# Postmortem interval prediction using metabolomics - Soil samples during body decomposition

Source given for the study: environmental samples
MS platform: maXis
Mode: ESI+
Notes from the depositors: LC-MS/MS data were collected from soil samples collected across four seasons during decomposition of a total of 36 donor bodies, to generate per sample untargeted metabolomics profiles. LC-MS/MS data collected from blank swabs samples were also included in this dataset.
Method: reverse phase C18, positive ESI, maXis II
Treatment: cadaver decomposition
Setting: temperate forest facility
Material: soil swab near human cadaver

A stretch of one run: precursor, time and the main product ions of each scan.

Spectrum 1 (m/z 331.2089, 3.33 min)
+++ [>25%]: 149.0584,329.1996. ++ [5-25%]: 105.0320,125.0888,134.0693,149.0292,150.0626,168.0767,198.0848,222.9768,279.1736,311.1916,315.1622. + [<5%]: 105.0125,150.0462,195.1438,277.7111,283.1034,283.1254,302.0633,315.1016,329.0968.

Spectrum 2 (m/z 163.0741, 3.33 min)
+++ [>25%]: 104.9985,105.0363,107.0635.

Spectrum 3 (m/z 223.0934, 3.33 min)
+++ [>25%]: 95.0829,123.0398,125.0331,184.0562,193.0437,205.0837.

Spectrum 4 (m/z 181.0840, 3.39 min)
+++ [>25%]: 105.0323,106.0323,163.0746. ++ [5-25%]: 100.9306,123.0464,137.0833,159.9603,165.1197.

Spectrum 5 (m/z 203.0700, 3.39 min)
+++ [>25%]: 203.0676. ++ [5-25%]: 162.0865,192.0611.

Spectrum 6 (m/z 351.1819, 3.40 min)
+++ [>25%]: 235.0910,351.1810. ++ [5-25%]: 109.0651,151.0800,167.0480,181.0729,187.0298,209.0653,211.0547,219.1003,236.1021,251.1661,253.0863,264.1510,267.1523,272.0888,293.1246,317.0925,327.1982,333.1937,333.2286,349.1566.

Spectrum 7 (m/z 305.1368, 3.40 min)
+++ [>25%]: 183.1178,229.1557,243.0578,245.0659,303.0766,303.1167.

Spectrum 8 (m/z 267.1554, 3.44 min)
+++ [>25%]: 267.1573. ++ [5-25%]: 105.0263,155.1039,165.0754,192.0750,197.1280,202.1417,207.0549,208.0799,214.9290,215.1095,219.1105,243.0513,248.1734,249.1436. + [<5%]: 165.1466,165.1624,165.9610.

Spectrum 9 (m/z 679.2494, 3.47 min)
+++ [>25%]: 337.1036,365.1331. ++ [5-25%]: 338.1032,366.1427.

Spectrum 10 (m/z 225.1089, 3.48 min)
+++ [>25%]: 225.1085. ++ [5-25%]: 127.0757,159.9715,169.1191,179.1348,189.0330,189.1016,200.9795,207.0945,207.1358,208.1151. + [<5%]: 95.0893,133.1070,209.1519.

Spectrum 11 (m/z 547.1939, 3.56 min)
+++ [>25%]: 337.1036. ++ [5-25%]: 233.0739,338.1066,339.1130.

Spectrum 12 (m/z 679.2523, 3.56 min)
+++ [>25%]: 337.1032,365.1343. ++ [5-25%]: 338.1107,366.1334.

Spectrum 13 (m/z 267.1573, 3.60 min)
+++ [>25%]: 121.1012,133.0274,179.0004,189.0382,191.0847,227.0577,239.2213,245.0829,249.1471,265.1430.

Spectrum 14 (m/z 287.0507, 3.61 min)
+++ [>25%]: 287.0509. ++ [5-25%]: 93.0708,149.0687,153.0135,169.0566,188.1329,227.1046,228.1455,242.0643,243.9333,253.1371,263.0601,267.1585,284.9873.

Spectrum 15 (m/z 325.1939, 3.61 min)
+++ [>25%]: 93.0145,97.0244,97.0995,165.0535,177.0875,183.1256,189.1514,197.1078,247.2466,253.1656,259.0074,262.0484,264.9957,284.2615,293.1742,301.1031,307.1642,319.0056,323.1472,323.1864,323.2593. ++ [5-25%]: 278.0861.

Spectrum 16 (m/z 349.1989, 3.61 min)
+++ [>25%]: 109.0610,175.1193,179.1066,181.0881,193.0447,193.0903,208.0766,211.1000,233.0823,233.1578,235.0740,265.1298,267.1583,283.1624,291.1641,296.1947,307.1720,327.0236,329.1573,341.0722,347.1504,347.2022.

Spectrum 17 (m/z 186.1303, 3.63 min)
+++ [>25%]: 134.0139,163.1141,168.0767,169.1273,181.1272,186.1283. ++ [5-25%]: 145.0098,145.0747.

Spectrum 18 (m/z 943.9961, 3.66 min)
+++ [>25%]: 157.0627,157.0966,160.9784,233.1019,267.0115,289.1788,295.0415,297.1795,318.1758,387.0154,389.2125,411.2564,451.0698,452.1552,467.2671,502.2723,532.1746,577.3660,616.3705,616.4095,731.3946,864.3302.

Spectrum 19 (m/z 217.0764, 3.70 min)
+++ [>25%]: 175.0685,183.1216,194.9982,215.0150.

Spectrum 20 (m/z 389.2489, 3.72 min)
+++ [>25%]: 387.2429,389.2502. ++ [5-25%]: 181.1091,189.0816,217.0756,229.0383,301.1009,317.1304,369.1683. + [<5%]: 109.0696,149.0542,177.0877,193.1501,215.0653,227.1188,234.0729,305.2488,313.0981,322.0895,347.0500,351.1358,369.1269.

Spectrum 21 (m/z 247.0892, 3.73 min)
+++ [>25%]: 193.0828,202.1385,247.0917. ++ [5-25%]: 174.0997,185.1526,187.0919,242.9554.

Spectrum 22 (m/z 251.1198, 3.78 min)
+++ [>25%]: 251.1223. ++ [5-25%]: 100.0791,149.0616,179.1005,186.9298,191.0985,215.0228,216.1038,219.0188,235.2155.

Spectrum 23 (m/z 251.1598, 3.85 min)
+++ [>25%]: 251.1574. ++ [5-25%]: 163.0202,182.1163,217.0942,232.9882,234.0603,235.1608,249.1598.

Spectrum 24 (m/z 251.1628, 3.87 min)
+++ [>25%]: 93.0775,193.0840,229.0665,233.1620,235.1232,249.1069,249.2178.

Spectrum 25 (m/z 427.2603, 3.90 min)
+++ [>25%]: 425.1985,425.2230,427.2603. ++ [5-25%]: 159.0049,161.1010,180.9974,211.1354,219.0428,245.0714,261.0699,261.1148,267.1746,321.2053,351.1721,361.2011,375.1580,377.2383,389.2178,407.1615,411.2130,425.0144,425.1615.

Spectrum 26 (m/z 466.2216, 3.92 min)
+++ [>25%]: 300.1229,466.2163. ++ [5-25%]: 130.0675,301.1285. + [<5%]: 183.0826,200.0781,228.1166,234.0344,236.0742,245.9609,251.1281,252.0550,261.0985,265.1198,269.0789,295.0933,300.0439,327.1215,331.1212,449.2401,451.1163,451.2740.

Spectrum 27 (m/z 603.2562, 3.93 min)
+++ [>25%]: 365.1331. ++ [5-25%]: 261.1046,337.1022,365.0605,366.0973,366.1400. + [<5%]: 262.1164,263.1600,331.2621,364.1697,367.1286,389.2012.

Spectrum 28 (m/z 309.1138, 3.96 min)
+++ [>25%]: 85.0302,127.0378,129.0569,145.0488,147.0649,275.1936,291.1971,293.2057. ++ [5-25%]: 99.0782,121.0584,128.0380,131.0732,135.0761,146.9901,153.0206,165.0895,189.0945,203.1265,220.1239,272.9852,275.1495,307.1596.

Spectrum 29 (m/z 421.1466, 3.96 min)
+++ [>25%]: 421.1440. ++ [5-25%]: 137.1002,161.0540,173.1258,174.0825,179.1522,184.9815,189.1062,197.0152,227.1312,247.0365,253.1658,270.1916,293.1777,293.9418,296.0907,329.0982,335.1868,345.0746,403.2571,405.1781,419.2178.

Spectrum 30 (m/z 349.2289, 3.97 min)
+++ [>25%]: 159.0427,159.0662,201.1645,349.2245. ++ [5-25%]: 105.0374,113.0600,114.0588,160.1212,160.9660,161.1359,173.1004,175.0986,203.1751,219.1716,251.1734,291.1515,332.2141,333.1434,333.2796,335.1914,347.1471,347.1826.

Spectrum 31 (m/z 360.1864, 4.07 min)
+++ [>25%]: 163.0441,163.0761. ++ [5-25%]: 92.0575,97.0674,105.0332,106.0374,127.1126,162.9888,164.0574,164.0755,168.1067,177.1072,188.1385,205.1270,207.0990,229.0708,299.1176,307.1771,343.1664,343.2527. + [<5%]: 99.0255,263.0540.

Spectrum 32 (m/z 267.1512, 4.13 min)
+++ [>25%]: 95.0474,140.0390,150.1343,169.0540,175.1427,183.1017,204.1853,207.1375,234.0831,249.1006,249.1481,251.1500. ++ [5-25%]: 144.1762,223.1346.

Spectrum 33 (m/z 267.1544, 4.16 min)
+++ [>25%]: 267.1584. ++ [5-25%]: 106.0177,113.0249,173.1168,213.1643,232.1285,248.2608,249.1380. + [<5%]: 163.1035.

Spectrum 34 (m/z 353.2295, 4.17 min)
+++ [>25%]: 353.2268. ++ [5-25%]: 351.2132. + [<5%]: 157.0780,161.0806,178.9915,211.1564,215.0021,223.1201,235.1193,247.1192,269.1347,269.1717,279.8511,289.1825,309.1100,311.1720,321.2086,333.2159,334.3057,335.1602,335.2198,351.0771.

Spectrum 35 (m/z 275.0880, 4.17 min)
+++ [>25%]: 275.0883. ++ [5-25%]: 163.0932,206.0559,217.1944,223.0954,231.2242,234.9614,273.1530. + [<5%]: 171.1312,183.1254,189.0822,209.1200,213.1792,229.1903,255.0368,273.0632.

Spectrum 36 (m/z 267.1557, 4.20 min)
+++ [>25%]: 267.1585. ++ [5-25%]: 85.1035,123.0493,155.1033,181.0735,191.1006,203.1488. + [<5%]: 99.0814,109.0613,156.8946,181.0209,183.0842,185.9534,194.9843,205.1815,225.1132,231.0962,231.1379,251.1023,251.1641,265.1434,265.2466.

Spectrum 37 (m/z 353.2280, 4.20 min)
+++ [>25%]: 351.2254,353.2276. ++ [5-25%]: 105.0288,107.0745,129.0628,139.0852,149.0144,149.0606,187.1033,189.1245,195.0639,205.0238,233.0551,235.1155,249.0702,311.1087,317.1710,329.1880,331.0372,333.2137,337.2658,351.1604.

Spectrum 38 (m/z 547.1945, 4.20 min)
+++ [>25%]: 337.1012. ++ [5-25%]: 233.0760,338.1038,339.1074.

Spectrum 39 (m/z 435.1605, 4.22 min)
+++ [>25%]: 435.1586. ++ [5-25%]: 433.2222,433.2780. + [<5%]: 121.0448,155.0831,163.1067,175.0943,175.1095,223.0559,233.0483,233.0831,235.1290,236.1332,243.0833,261.0158,271.1448,296.0827,352.2234,365.0316,365.1206,377.1498,400.1916.

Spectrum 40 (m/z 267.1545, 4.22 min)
+++ [>25%]: 267.1559. ++ [5-25%]: 95.0940,207.1007,231.1393,245.0804,249.1329,249.1565.

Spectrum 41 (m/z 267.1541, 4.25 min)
+++ [>25%]: 141.0775,179.0931,194.9619,213.0995,250.1181,251.1819,265.2661.

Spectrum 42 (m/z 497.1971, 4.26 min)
+++ [>25%]: 259.0929,261.1089,497.2017. ++ [5-25%]: 107.0364,117.0666,143.1044,185.0545,223.1406,260.0881,260.9836,273.1237,295.1146,337.0724,337.1066,338.0987,340.1119,364.9791,438.1733,494.1435,494.1798,495.2080,495.3123.

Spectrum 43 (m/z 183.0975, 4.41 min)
+++ [>25%]: 183.1014. ++ [5-25%]: 84.9513,93.0694,130.9668,159.9385,159.9644,178.9864.

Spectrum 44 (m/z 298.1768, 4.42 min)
+++ [>25%]: 132.0779,298.1781. ++ [5-25%]: 82.0225,124.1207,129.0796,133.0711,134.0893,143.1011,163.0565,183.1386,187.1555,209.1701,240.2194,250.8718,257.2463,258.2209,258.2404,263.2458,267.9847,279.2114,279.2511,280.2199.

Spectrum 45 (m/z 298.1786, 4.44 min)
+++ [>25%]: 132.0822,298.1786. ++ [5-25%]: 89.0643,100.0789,117.0597,125.0603,132.0216,133.0772,149.0589,175.1155,211.0678,239.2422,257.2538,265.2586,275.2632,279.1344,279.1902,280.2355,283.1898. + [<5%]: 263.1704.

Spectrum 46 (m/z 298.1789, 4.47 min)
+++ [>25%]: 132.0800,298.1823. ++ [5-25%]: 85.0302,132.0331,132.0521,133.0822,151.1466,183.1407,221.1508,239.2374,257.2354,261.1848,271.0863,275.0763,275.2520,280.1816,281.1313.

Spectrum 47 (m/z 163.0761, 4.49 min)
+++ [>25%]: 105.0343,163.0726. + [<5%]: 107.6208.

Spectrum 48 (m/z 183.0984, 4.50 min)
+++ [>25%]: 137.0960,156.1328,159.9395,159.9653,160.9766,164.1432,166.1313.

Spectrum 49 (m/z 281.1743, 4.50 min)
+++ [>25%]: 143.0864,163.1499,167.0944,167.1410,197.0332,209.1843,209.7661,222.1534,225.0831,245.0656,247.1547,263.1580,265.1187,279.1476,279.2043. ++ [5-25%]: 99.8748,247.2022.

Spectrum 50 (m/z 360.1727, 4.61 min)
+++ [>25%]: 163.0761. ++ [5-25%]: 105.0152,133.0822,149.0637,163.0530,164.0373,164.0741,193.0487,215.1318,225.1162,227.1194,323.1824,341.1933,343.1577,345.2137. + [<5%]: 145.1060,149.0380,209.0513,263.2005,285.0597,342.1820.

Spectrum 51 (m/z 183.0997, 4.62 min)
+++ [>25%]: 165.0853,183.0989. ++ [5-25%]: 142.9549,154.9559,159.9688,177.9803.

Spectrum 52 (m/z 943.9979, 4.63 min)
+++ [>25%]: 163.0090,174.1444,224.0822,235.1570,239.1224,267.1127,295.2353,325.1667,337.0567,337.0904,343.2021,387.2286,434.9725,517.1611,551.0620,554.6299,611.2181,645.0036,655.3564,848.8802,869.1684,911.4906.

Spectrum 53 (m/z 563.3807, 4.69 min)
+++ [>25%]: 563.3731. ++ [5-25%]: 337.0988,561.3234. + [<5%]: 155.1155,177.0911,227.1338,233.0752,251.0934,251.1843,287.1063,335.1678,335.1927,337.2230,338.1253,353.0990,353.1684,353.1983,353.2237,365.1492,385.3101,521.1595,549.3049.

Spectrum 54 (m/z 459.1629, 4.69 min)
+++ [>25%]: 459.1599. ++ [5-25%]: 133.0941,233.0733,251.1357,253.1429,261.1073,389.1327,423.2364,441.2384,441.2603. + [<5%]: 243.1120,246.1136,247.0999,249.1442,254.1271,260.9257,285.0672,316.1544,330.1762,411.1719,457.2684,457.3006.

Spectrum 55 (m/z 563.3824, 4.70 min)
+++ [>25%]: 563.3767. ++ [5-25%]: 337.1056. + [<5%]: 74.9243,97.0811,167.0972,228.1357,233.0824,234.0686,250.1064,251.1154,261.0785,268.0754,293.1931,331.1844,338.1065,352.2556,353.1035,365.1389,415.2137,433.2139,447.1352,516.4304.

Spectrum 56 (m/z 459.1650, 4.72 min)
+++ [>25%]: 459.1660. ++ [5-25%]: 99.0874,105.0332,151.0350,157.1136,164.0331,213.1509,227.0838,227.1293,233.0853,256.0359,327.2595,343.1979,359.1583,380.2526,388.2515,395.2721,417.1000,423.1344,435.2683,456.1976,457.1236.

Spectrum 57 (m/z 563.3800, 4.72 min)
+++ [>25%]: 563.3799. ++ [5-25%]: 233.0788,249.1315,251.1566,254.0806,261.0982,325.1978,337.1004,365.1178,447.2932,449.0480,461.3017,561.3320. + [<5%]: 124.0806,183.0678,251.1292,307.1300,326.1665,365.1379,371.1049,544.2311,560.4106.

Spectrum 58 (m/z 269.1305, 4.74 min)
+++ [>25%]: 127.1145,136.0841,149.0519,183.0800,206.9284,213.0130,217.1235,240.1610,251.1579,267.1253,267.1438. ++ [5-25%]: 251.2178.

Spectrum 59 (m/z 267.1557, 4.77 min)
+++ [>25%]: 97.0707,157.0110,209.0710,209.1207,211.1010,213.0556,225.0509,228.0410,249.1230,249.1790,251.1601,251.1913,261.0407,265.1353. ++ [5-25%]: 111.0404,250.1431.

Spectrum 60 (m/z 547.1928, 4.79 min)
+++ [>25%]: 337.1035. ++ [5-25%]: 233.0678,338.1118. + [<5%]: 337.0142.

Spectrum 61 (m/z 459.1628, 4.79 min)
+++ [>25%]: 233.0778,459.1645. ++ [5-25%]: 177.0910,229.0846,232.9993,233.0359,234.0809,235.0910,251.0962,271.1696,315.1592,423.2208,432.0344,440.3138,443.2512. + [<5%]: 175.1470,249.1598,270.0939,411.2460,422.2943,456.8822,457.2304.

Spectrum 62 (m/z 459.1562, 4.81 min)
+++ [>25%]: 233.0764,459.1570. ++ [5-25%]: 109.1060,232.0283,234.0537,234.0854,236.1489,249.0661,268.9878,295.1857,457.3434. + [<5%]: 105.0369,115.0790,183.1048,219.1112,231.1131,239.1959,259.1628,280.2629,299.1102,340.1613,389.1409.

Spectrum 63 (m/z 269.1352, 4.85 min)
+++ [>25%]: 85.0973,91.0262,132.0568,225.1518,239.1911,250.1545,251.0901,267.1377,267.1944. ++ [5-25%]: 250.7246.
